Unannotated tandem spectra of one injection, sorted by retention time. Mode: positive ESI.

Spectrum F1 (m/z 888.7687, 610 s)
59.0634: 12
313.2732: 11
525.4651: 25
543.4757: 27
573.4885: 42
575.5042: 30
577.5233: 24
599.5015: 162
601.5206: 23
837.7388: 58
855.7449: 1000
888.7785: 245

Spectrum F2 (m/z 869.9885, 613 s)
184.0721: 35
537.4901: 10
601.5179: 314
623.4970: 36
623.5171: 11
723.4842: 13
762.5235: 13
782.5710: 422
782.6630: 20
839.6369: 13
839.7087: 1000

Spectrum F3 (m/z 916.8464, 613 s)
59.0642: 12
262.2526: 19
264.2686: 36
603.5366: 15
612.6103: 32
622.4897: 14
624.4981: 12
625.5085: 16
904.7421: 18
905.7463: 1000
914.5873: 11
914.8020: 794
916.8345: 489

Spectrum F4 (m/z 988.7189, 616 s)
647.4931: 13
675.5336: 10
903.7394: 138
930.7598: 21
953.7563: 62
977.7653: 55
977.8134: 10
979.6901: 11
979.7704: 1000
988.7162: 186

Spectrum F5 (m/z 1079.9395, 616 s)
184.0730: 140
795.6705: 15
797.6869: 17
903.7388: 220
930.7529: 39
953.7538: 25
977.7559: 25
977.8286: 6
979.6911: 8
979.7709: 421
988.7177: 134
988.8197: 9
1061.9575: 6
1079.9445: 1000

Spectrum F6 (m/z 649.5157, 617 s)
239.0007: 13
271.2419: 10
339.2919: 66
549.4877: 1000
625.5463: 11
627.5330: 762
649.5171: 256

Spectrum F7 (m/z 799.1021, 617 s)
217.0182: 620
339.2897: 65
393.0366: 30
411.0467: 898
496.4374: 14
524.4724: 35
525.4757: 39
549.4865: 1000
587.0551: 56
605.0744: 275
627.5345: 698
649.5199: 380
781.0843: 24
799.1041: 99

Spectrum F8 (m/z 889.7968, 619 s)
59.0640: 89
575.5043: 58
587.5031: 130
589.5198: 154
591.5280: 16
599.5032: 41
601.5204: 103
603.5342: 41
613.5196: 19
615.5309: 16
868.8484: 27
869.7581: 35
886.7864: 331
889.7957: 1000

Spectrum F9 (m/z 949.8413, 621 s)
601.5215: 27
602.5219: 40
603.5339: 62
604.5365: 93
625.5177: 33
626.5208: 58
627.5328: 74
628.5366: 136
648.5040: 23
650.5245: 50
903.7422: 23
904.7429: 273
915.8129: 1000
932.7805: 75

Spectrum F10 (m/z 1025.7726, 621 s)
195.0353: 179
575.5008: 192
601.5191: 212
603.5347: 73
627.5328: 49
629.5507: 125
651.5328: 263
653.5496: 195
677.5488: 74
679.5679: 52
915.7866: 29
933.7906: 231
950.8164: 1000
1025.7682: 133

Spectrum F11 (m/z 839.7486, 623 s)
184.0734: 261
255.2114: 11
367.3254: 16
367.3438: 41
369.3534: 197
527.4894: 12
566.5108: 12
603.5325: 643
688.5994: 52
740.6204: 11
758.5658: 1000
758.6452: 26
837.0909: 12
839.7479: 562

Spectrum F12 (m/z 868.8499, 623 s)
184.0721: 88
264.2699: 103
367.3372: 35
369.3504: 145
565.5002: 45
579.5222: 32
586.5952: 37
603.5328: 505
688.5997: 48
758.5699: 811
758.6226: 53
839.6248: 66
839.7476: 1000
868.8483: 580

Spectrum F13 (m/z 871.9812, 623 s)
184.0756: 52
264.2693: 143
369.3486: 92
564.5049: 22
586.5953: 46
603.5345: 217
614.6147: 45
688.6095: 39
758.5659: 485
839.6370: 51
839.7518: 659
868.7388: 1000
868.8459: 677
868.8989: 43

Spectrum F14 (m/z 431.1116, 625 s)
116.9686: 68
134.9791: 18
195.0364: 652
237.0835: 1000
381.3522: 240
431.1109: 63

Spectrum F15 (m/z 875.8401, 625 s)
263.2370: 45
563.5026: 81
575.5015: 719
576.5044: 1000
577.5170: 659
578.5200: 776
589.5186: 65
601.5178: 532
602.5204: 946
603.5345: 277
604.5359: 440
840.7497: 48
858.7620: 266
873.0201: 58

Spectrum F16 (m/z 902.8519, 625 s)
577.5143: 129
578.5216: 156
579.5244: 143
600.5053: 85
601.5161: 458
602.5201: 959
603.5241: 1000
604.5356: 614
605.5393: 606
628.5371: 142
629.5411: 196
867.7702: 82
883.7750: 126
885.7804: 468

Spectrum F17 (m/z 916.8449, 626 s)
576.5087: 38
577.5189: 79
578.5228: 120
579.5236: 112
600.5082: 54
601.5181: 295
602.5210: 825
603.5276: 1000
604.5374: 479
605.5411: 543
628.5345: 112
629.5403: 143
885.7806: 132
902.8077: 135

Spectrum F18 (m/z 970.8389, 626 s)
88.0772: 19
626.5139: 10
956.7724: 483
957.7787: 18
958.7861: 1000
970.8452: 625

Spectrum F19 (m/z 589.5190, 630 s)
149.1279: 22
162.1356: 50
177.1529: 27
202.1701: 29
205.1863: 34
217.1914: 27
245.2155: 29
246.2216: 32
261.2544: 24
274.2550: 23
371.3565: 1000
373.3663: 264
395.0773: 31
589.5151: 530

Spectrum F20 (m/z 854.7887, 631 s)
239.2373: 33
265.2531: 25
313.2735: 12
549.4855: 19
551.5030: 498
553.5087: 16
554.5123: 19
577.5187: 1000
578.5214: 12
579.5244: 52
580.5291: 51
581.5292: 32
605.5512: 11
854.7983: 194

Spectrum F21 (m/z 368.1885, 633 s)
102.0938: 90
147.1166: 72
152.8883: 73
161.1319: 163
186.9978: 81
217.0181: 906
218.0228: 98
238.9991: 1000
257.2261: 636
259.0616: 433
259.1684: 190
259.2435: 273
299.1482: 102
299.2741: 542

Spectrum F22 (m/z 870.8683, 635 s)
264.2680: 44
265.2536: 18
313.2766: 12
339.2906: 44
529.4967: 12
562.5277: 11
577.5184: 437
603.5347: 264
614.6284: 38
841.7559: 28
857.0562: 17
859.5801: 15
859.7743: 1000
870.8665: 254

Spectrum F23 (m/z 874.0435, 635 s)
264.2683: 80
339.2904: 41
529.4962: 13
576.5096: 14
577.5172: 274
586.5852: 15
603.5336: 166
614.6219: 72
841.7639: 54
857.0543: 28
859.7047: 32
859.7712: 1000
870.7710: 86
870.8664: 353

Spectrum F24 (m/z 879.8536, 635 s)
576.5057: 19
577.5181: 183
578.5223: 577
579.5258: 1000
580.5286: 755
581.5410: 23
603.5350: 82
604.5385: 313
605.5417: 612
606.5450: 532
859.7754: 110
862.7832: 64
870.8623: 48
877.0240: 37

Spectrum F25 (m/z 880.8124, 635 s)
266.2550: 12
577.5153: 69
578.5220: 267
579.5253: 518
580.5289: 468
581.5316: 146
603.5323: 19
604.5398: 139
605.5411: 288
606.5439: 341
607.5464: 100
862.7891: 15
863.7835: 16
880.8146: 1000

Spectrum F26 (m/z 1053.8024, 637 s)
195.0357: 294
943.8427: 75
958.7928: 1000
1053.7996: 235

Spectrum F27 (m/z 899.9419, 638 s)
339.2919: 16
341.3064: 11
353.2480: 23
369.3549: 13
577.5275: 13
600.5047: 12
601.5190: 53
602.5189: 21
603.5345: 161
629.5465: 31
721.5883: 623
867.7912: 36
885.7882: 1000
885.8905: 35

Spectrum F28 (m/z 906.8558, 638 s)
578.5224: 44
579.5189: 39
580.5249: 37
601.5235: 49
603.5341: 208
604.5340: 176
605.5392: 411
606.5414: 491
607.5461: 286
608.5593: 55
721.5872: 532
885.7863: 1000
899.6034: 38
899.7885: 549

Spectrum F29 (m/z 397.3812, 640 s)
135.1164: 43
147.1163: 111
148.1206: 44
149.1314: 68
161.1320: 115
162.1363: 48
163.1441: 47
175.1479: 52
189.1620: 42
195.0365: 53
203.1790: 49
261.2526: 43
371.3598: 1000
397.3817: 856

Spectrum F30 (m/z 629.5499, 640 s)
147.1159: 13
149.1325: 17
161.1319: 21
163.1490: 13
175.1486: 14
243.2121: 14
257.2282: 17
261.2573: 13
265.2567: 12
339.2896: 21
371.3589: 234
397.3217: 15
397.3829: 393
629.5499: 1000

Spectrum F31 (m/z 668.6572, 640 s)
135.1164: 13
147.1166: 22
148.1199: 14
149.1309: 13
161.1322: 26
162.1357: 16
175.1481: 13
243.2098: 15
244.2143: 19
369.3520: 447
370.3552: 1000
371.3588: 760
397.3836: 29
629.5504: 162

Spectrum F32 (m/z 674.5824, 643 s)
303.2324: 14
304.2325: 24
305.2377: 13
347.2984: 20
355.3411: 13
361.3104: 77
369.3538: 73
373.3104: 45
383.3683: 206
591.5316: 243
614.1771: 31
649.5118: 14
649.5908: 749
674.5847: 1000

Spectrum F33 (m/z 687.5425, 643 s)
304.2278: 29
305.2365: 19
361.3082: 34
369.3539: 25
373.3123: 28
383.3695: 83
591.5328: 105
614.1844: 44
649.5908: 364
673.5753: 39
674.3877: 26
674.5049: 15
674.5843: 1000
687.5442: 188

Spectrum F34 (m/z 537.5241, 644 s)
57.0389: 10
85.1007: 12
195.0328: 75
238.9977: 83
433.0206: 125
537.5255: 1000

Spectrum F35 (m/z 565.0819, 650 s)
195.0358: 233
268.9498: 26
295.0024: 11
310.9965: 53
329.0074: 140
353.0446: 24
371.0544: 1000
397.3836: 187
565.0820: 70

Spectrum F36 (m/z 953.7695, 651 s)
579.5353: 92
601.5162: 126
871.7734: 1000
953.7772: 162

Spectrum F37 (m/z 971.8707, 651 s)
59.0635: 24
369.3538: 10
579.5369: 34
601.5156: 39
603.4632: 13
759.5693: 16
871.7720: 1000
953.7733: 482
953.9088: 25
971.8719: 515

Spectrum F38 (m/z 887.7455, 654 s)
321.2126: 25
339.2217: 42
369.3516: 189
381.2333: 53
565.5550: 140
566.5590: 230
613.5685: 25
614.5602: 90
673.5895: 51
699.6069: 347
711.6057: 406
749.5981: 1000
870.7988: 90
884.9412: 24

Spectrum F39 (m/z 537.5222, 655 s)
201.0422: 123
201.1647: 38
203.1796: 46
215.1829: 58
218.0211: 42
219.0553: 256
238.9993: 62
259.0642: 94
259.2426: 97
283.2407: 38
311.2752: 37
395.0724: 188
395.3666: 622
537.5250: 1000

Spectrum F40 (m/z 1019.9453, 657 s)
161.1318: 8
369.3527: 455
575.5077: 10
619.5690: 13
621.5781: 12
645.5822: 9
651.6079: 19
731.6701: 15
737.6975: 37
841.7592: 12
918.8360: 112
923.8062: 815
937.8202: 18
1019.9544: 1000

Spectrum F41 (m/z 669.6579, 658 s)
135.1164: 12
147.1163: 25
161.1324: 29
175.1476: 13
189.1633: 11
203.1782: 11
205.9878: 13
233.2252: 11
243.2103: 34
247.2415: 11
257.2261: 11
287.2739: 11
369.3520: 697
370.3555: 1000

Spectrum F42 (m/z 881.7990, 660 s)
579.5348: 942
580.5382: 1000
599.4988: 21
607.5653: 504
608.5699: 571
879.0443: 26

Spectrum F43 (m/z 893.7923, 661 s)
589.5552: 51
591.5718: 67
593.5868: 21
601.5187: 26
615.5717: 18
699.4968: 11
808.5762: 8
871.8077: 22
885.7877: 227
888.8069: 197
890.9628: 6
893.7948: 1000

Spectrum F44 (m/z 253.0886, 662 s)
59.0632: 382
88.9372: 22
116.9684: 399
134.9785: 35
152.9880: 27
195.0358: 1000
253.0883: 67

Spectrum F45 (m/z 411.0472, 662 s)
195.0358: 115
217.0178: 1000
411.0459: 165

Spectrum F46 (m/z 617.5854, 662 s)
57.0727: 12
195.0353: 20
217.0174: 1000
411.0449: 160
558.1566: 18
617.5846: 432

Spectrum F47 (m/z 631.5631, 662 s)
195.0342: 23
217.0174: 700
411.0440: 180
411.0668: 24
437.1111: 41
557.1722: 26
558.1710: 36
615.6340: 17
617.1781: 243
617.3964: 12
617.4953: 21
617.5836: 1000
617.6890: 19
631.5629: 506

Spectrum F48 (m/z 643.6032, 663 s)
195.0343: 24
217.0176: 505
411.0483: 144
437.1092: 28
448.9852: 73
558.1716: 72
608.5475: 43
608.5740: 33
617.1795: 310
617.4839: 40
617.5845: 861
631.1855: 87
631.5660: 1000
643.6018: 467

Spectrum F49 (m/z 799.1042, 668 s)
217.0181: 501
369.3524: 70
393.0361: 28
411.0466: 1000
587.0604: 55
605.0751: 354
656.6310: 15
781.0842: 19
799.1033: 163

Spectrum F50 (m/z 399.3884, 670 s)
147.1179: 37
148.1208: 41
161.1320: 43
162.1350: 67
199.0713: 54
217.0177: 111
218.0212: 117
259.0652: 846
259.1678: 44
263.2732: 33
299.1601: 119
317.3146: 33
338.9651: 62
399.3898: 1000

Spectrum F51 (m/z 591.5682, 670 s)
57.0748: 9
71.0890: 8
195.0356: 98
268.9470: 8
309.3158: 9
310.9977: 18
329.0079: 65
371.0532: 385
399.2547: 7
399.3937: 30
565.0803: 17
565.5555: 248
589.7004: 8
591.5674: 1000

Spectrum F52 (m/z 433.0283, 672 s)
147.1163: 26
161.1333: 36
175.1470: 25
195.0360: 40
215.1798: 24
217.0175: 82
237.0832: 24
238.0875: 34
239.0000: 599
239.0882: 48
243.2099: 29
257.2214: 23
397.3831: 1000
433.0272: 145

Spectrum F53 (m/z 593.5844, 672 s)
57.0727: 17
71.0889: 13
85.1020: 12
195.0347: 46
196.0387: 17
217.0179: 35
237.0800: 13
238.0847: 26
238.9996: 343
239.0906: 17
315.3055: 13
397.3808: 396
433.0256: 78
593.5834: 1000

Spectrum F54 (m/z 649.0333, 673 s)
238.9998: 103
259.0676: 14
413.2643: 14
455.0101: 314
558.1641: 16
593.5850: 44
607.5651: 1000
617.1793: 80
617.5843: 880
630.9861: 16
649.0335: 42

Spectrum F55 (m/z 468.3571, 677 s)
159.0418: 13
188.0442: 63
189.0522: 27
195.0365: 14
202.0604: 190
257.1142: 33
274.1549: 16
283.1742: 12
327.1922: 14
385.9788: 78
425.3389: 206
445.0205: 21
451.3578: 17
468.3570: 1000

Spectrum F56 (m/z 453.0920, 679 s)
217.0175: 322
259.0648: 1000
453.0930: 259

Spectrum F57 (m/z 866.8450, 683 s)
393.0349: 11
551.5027: 102
565.5557: 135
579.5338: 239
593.5860: 1000
621.6188: 28
672.9886: 19
781.5493: 20
808.5822: 24
849.8254: 102

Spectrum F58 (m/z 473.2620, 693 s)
116.9679: 17
195.0356: 608
237.0832: 1000
279.0931: 23
473.2640: 41

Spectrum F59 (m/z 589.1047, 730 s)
201.0437: 216
219.0544: 205
395.0730: 1000
469.0584: 21
487.0681: 12
529.0792: 13
589.1009: 119

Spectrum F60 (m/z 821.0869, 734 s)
217.0178: 94
238.9998: 545
393.0361: 779
394.0378: 12
411.0461: 18
433.0272: 850
450.9795: 14
570.9869: 11
609.0461: 1000
626.9975: 123
627.0552: 567
734.9938: 10
803.0731: 596
821.0786: 546

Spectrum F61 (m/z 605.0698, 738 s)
217.0179: 1000
393.0366: 11
411.0467: 915
429.0446: 21
587.0527: 34
605.0710: 102

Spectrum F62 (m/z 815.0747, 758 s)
324.9064: 12
342.9168: 20
360.9286: 14
427.0114: 228
445.0210: 386
518.9351: 15
560.9853: 13
603.0281: 991
621.0388: 1000
797.0562: 730
815.0658: 567

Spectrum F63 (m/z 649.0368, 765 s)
238.9999: 269
433.0164: 13
455.0108: 1000
630.9915: 19
649.0350: 197

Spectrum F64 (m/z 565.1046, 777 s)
195.0356: 236
268.9491: 27
295.0011: 11
310.9961: 52
329.0069: 133
353.0434: 27
371.0541: 1000

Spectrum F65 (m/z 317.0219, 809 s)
98.9761: 50
149.0236: 112
172.9439: 59
201.0461: 46
214.9539: 64
219.0561: 164
232.9648: 56
234.9610: 66
256.9641: 599
274.9754: 1000
275.9792: 44
279.0933: 543
279.2139: 46
292.9862: 345

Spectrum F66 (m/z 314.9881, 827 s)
146.8727: 244
148.8882: 249
212.9734: 119
232.9829: 187
242.1907: 204
250.9920: 259
256.9638: 168
269.0038: 632
272.9546: 106
274.0045: 126
274.9734: 295
287.0146: 99
292.9853: 145
314.9858: 1000

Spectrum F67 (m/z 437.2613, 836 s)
59.0629: 573
195.0358: 223
256.9666: 133
274.9754: 360
290.9200: 179
292.9860: 262
308.9280: 135
332.9287: 320
332.9593: 140
350.9358: 143
350.9748: 107
376.9616: 167
395.0039: 228
437.2554: 1000

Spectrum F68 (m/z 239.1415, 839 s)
116.9679: 20
152.0695: 43
154.0860: 69
155.0442: 121
155.0839: 18
157.0261: 42
163.0754: 136
169.0968: 39
170.0811: 91
196.0389: 23
197.0409: 61
197.0926: 292
197.1439: 28
239.1401: 1000

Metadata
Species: Mus musculus
Study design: Agouti mouse dams were fed control, Mediterranean or western diets before and during pregnancy and lactation. Plasma lipidomics of offspring at about 10 months of age tests whether prenatal diet changes lipid composition and metabolic risk.
Time: 10.1 months of age
Treatment: Mediterranean diet (maternal)
Material: plasma
Method: QTOF positive mode
Study: Metabolomics Workbench ST000779 - GNPS - Lipidomics pilot project for mice exposure to bisphenol A and high fat diets
Accession: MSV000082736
